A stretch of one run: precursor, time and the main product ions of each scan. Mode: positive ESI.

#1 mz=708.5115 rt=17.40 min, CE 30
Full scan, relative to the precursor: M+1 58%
155.0908 8
439.2086 12
495.2636 99
551.3275 100
552.3249 11
607.3900 75
663.4525 31

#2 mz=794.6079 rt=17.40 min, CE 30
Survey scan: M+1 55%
238.2528 17
250.2529 100
268.2635 8
616.6024 19
618.6183 8
634.6120 5

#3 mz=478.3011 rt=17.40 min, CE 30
59.0601 4
88.1119 100

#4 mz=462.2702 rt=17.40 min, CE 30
59.0603 46
88.1121 100
102.1280 46
247.2662 27

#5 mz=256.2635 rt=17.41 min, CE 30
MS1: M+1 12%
61.4887 11
62.8215 11
63.0543 11
101.1973 11
119.4591 13
139.8578 12
248.3663 11
256.2639 100

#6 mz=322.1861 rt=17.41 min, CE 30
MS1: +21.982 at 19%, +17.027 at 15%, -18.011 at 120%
59.7656 82
108.1985 78
201.3116 87
250.9607 100
306.8563 83
309.4871 81

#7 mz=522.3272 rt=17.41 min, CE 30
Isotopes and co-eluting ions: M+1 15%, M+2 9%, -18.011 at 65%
66.3691 29
71.4711 38
88.1121 100
111.9803 32
238.4151 34

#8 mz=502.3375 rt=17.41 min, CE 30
59.0603 40
61.3218 27
88.1120 100
102.1279 65

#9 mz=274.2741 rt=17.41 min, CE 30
77.9990 18
239.1283 30
254.7246 22
274.2742 100

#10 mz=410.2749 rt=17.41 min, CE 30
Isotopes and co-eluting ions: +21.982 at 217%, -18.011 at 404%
61.9577 85
88.1121 100
309.7711 94
331.0643 80

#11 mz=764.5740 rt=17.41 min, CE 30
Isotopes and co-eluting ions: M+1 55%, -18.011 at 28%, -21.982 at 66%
89.4508 7
102.1274 100
724.4681 8

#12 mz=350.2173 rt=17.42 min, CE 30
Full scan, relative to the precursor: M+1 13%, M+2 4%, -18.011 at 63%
60.1385 97
73.6387 86
74.5798 94
109.1224 100
122.8166 94
262.7744 96

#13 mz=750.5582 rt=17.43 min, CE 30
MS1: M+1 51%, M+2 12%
88.1119 100

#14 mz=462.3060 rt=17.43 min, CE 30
59.0606 26
88.1121 100
102.1274 64
123.0814 32

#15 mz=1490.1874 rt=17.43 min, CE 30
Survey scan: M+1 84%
184.0737 27
353.3053 64
392.2921 22
559.1119 22
605.5826 100
1427.5721 21

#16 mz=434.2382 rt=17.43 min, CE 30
61.9687 22
85.8219 19
88.1124 100
88.1183 24
105.7507 24
110.5111 19

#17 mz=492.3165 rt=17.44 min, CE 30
59.0605 14
65.6908 10
88.1120 15
102.1274 100
122.5573 10
143.2758 11
242.6175 10

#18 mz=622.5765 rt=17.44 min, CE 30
88.1122 36
104.9722 31
129.1332 33
265.7030 30
266.2488 100
281.2479 27
483.0104 28

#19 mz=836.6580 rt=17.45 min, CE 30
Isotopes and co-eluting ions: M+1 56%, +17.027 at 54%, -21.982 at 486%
92.9626 6
184.0730 4
836.6569 100

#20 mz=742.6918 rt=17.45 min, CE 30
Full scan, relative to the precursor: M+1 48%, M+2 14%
113.0597 98
141.1977 100
610.2425 90

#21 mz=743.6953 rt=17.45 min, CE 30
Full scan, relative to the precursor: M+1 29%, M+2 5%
81.0699 4
95.0853 6
121.1013 4
135.1174 5
294.3156 8
307.2999 5
353.3050 100
392.2921 19

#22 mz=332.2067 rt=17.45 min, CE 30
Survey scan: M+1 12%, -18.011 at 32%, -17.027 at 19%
66.1488 38
88.1120 100
98.3760 39
110.1371 39
156.7410 41
205.5123 36
212.1940 41

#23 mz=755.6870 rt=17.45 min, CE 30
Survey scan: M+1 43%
87.0127 78
432.3619 90
588.0278 100
643.6895 80
719.5538 80

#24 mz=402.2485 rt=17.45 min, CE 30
68.6587 27
74.0962 35
88.1122 100
102.1277 30
117.4791 24
117.5358 24
140.6680 24
163.3321 25

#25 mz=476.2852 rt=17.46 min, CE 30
59.0603 35
61.4546 28
76.1020 25
88.1119 100

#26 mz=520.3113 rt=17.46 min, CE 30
59.0604 59
83.8650 32
88.1123 100
102.1278 34
120.1147 33
161.8491 34
232.9718 33
236.8180 32
281.9615 37
394.4071 40

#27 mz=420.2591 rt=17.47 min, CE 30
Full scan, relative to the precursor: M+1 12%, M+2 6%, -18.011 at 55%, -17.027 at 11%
52.0593 64
59.0605 94
79.0227 67
88.1116 100
108.0757 70

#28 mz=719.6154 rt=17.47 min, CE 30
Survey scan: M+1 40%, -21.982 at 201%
79.9577 5
81.2972 2
96.8427 3
158.5499 3
341.7737 2
719.6154 100

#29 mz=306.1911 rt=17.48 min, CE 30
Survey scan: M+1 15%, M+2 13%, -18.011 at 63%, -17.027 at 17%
73.5448 100
76.5687 92
79.1861 97
185.8906 97
208.5889 100

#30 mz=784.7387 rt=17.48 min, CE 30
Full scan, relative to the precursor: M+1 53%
88.1119 100
106.1041 11
120.9658 16
149.0540 9
152.0986 11
164.0087 17
184.0740 16
352.3036 12
362.0801 11

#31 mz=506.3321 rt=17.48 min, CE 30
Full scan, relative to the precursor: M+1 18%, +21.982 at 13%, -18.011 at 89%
59.0603 37
67.2408 23
68.4706 25
88.1120 100
92.6832 26
98.7718 25
227.3604 29
240.1154 25

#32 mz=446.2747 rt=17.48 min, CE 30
88.1119 100
100.9946 17
102.1277 29
355.4203 18

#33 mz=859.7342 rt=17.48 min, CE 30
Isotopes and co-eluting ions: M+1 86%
161.1476 66
184.0729 100
335.7463 58
603.5062 58
670.1068 62

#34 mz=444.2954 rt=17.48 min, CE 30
88.1119 100
118.9542 22
157.9058 24
168.8895 23

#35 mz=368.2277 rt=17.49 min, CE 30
56.8431 88
70.7673 80
92.5999 85
119.9635 78
313.6772 100

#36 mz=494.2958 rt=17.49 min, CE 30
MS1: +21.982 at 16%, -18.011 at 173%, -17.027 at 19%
88.1119 65
102.1274 100
152.9544 43
331.0712 42

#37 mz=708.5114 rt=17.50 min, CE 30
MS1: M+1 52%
98.0464 9
237.7742 11
495.2655 100
551.3280 100
607.3911 89
663.4578 32
708.5068 11

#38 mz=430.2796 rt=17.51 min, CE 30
88.1120 100
97.4888 17
99.6476 15
102.1282 20
104.4032 14
226.5651 15
273.6104 15

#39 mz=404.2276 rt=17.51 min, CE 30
88.1119 100
115.8786 19
123.1519 24
146.9686 18

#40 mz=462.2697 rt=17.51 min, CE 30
59.0602 28
88.1119 100
102.1277 32
260.1950 19

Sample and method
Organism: Caenorhabditis elegans
MS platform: Thermo Orbitrap ID-X Tribrid
This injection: method: positive mode lipidomics, C18; material: whole worms (day 1 adults); medium: NGM plates with OP50, 51 mM NaCl; genotype: osm-8(dr170) mutant; time: day 1 adult; sample source: C.Elegans tissue
Data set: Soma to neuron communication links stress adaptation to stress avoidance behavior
